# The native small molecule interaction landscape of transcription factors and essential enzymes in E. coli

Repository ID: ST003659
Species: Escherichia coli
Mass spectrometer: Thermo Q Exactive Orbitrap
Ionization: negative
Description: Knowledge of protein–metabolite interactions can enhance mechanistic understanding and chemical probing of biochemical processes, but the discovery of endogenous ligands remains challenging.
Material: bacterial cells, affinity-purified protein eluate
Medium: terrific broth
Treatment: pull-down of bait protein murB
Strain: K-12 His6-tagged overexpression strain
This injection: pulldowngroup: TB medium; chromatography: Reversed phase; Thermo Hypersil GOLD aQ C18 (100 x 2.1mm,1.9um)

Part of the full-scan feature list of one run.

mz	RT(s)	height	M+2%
354.877	61	1.9e5	-
353.886	61	1.9e5	-
566.842	61	1.6e5	-
238.929	61	1.6e5	-
285.918	61	1.4e5	-
317.964	62	9.4e5	-
564.790	62	9.3e5	-
670.755	62	8.9e5	-
458.826	62	8.8e5	-
988.647	62	8.2e5	-
280.960	62	6.5e5	-
395.879	62	6.0e5	-
776.718	62	5.5e5	-
329.907	62	5.3e5	-
523.825	62	5.1e5	-
501.843	62	4.5e5	-
182.988	62	4.4e5	-
392.854	62	4.3e5	-
498.819	62	4.1e5	-
629.790	62	3.7e5	-
604.783	62	3.7e5	-
710.747	62	3.6e5	-
435.871	62	3.3e5	-
542.808	62	3.3e5	-
563.818	62	3.1e5	-
648.772	62	2.4e5	-
448.935	62	2.4e5	-
669.782	62	2.2e5	-
882.680	62	2.1e5	-
398.867	62	1.9e5	-
118.903	62	1.8e5	-
504.831	62	1.4e5	-
212.972	63	2.7e6	-
423.929	63	1.0e6	-
383.936	63	1.0e6	-
184.097	63	6.7e5	-
147.973	63	6.3e5	-
320.953	63	4.3e5	-
112.984	63	3.9e5	-
241.073	63	3.2e5	-
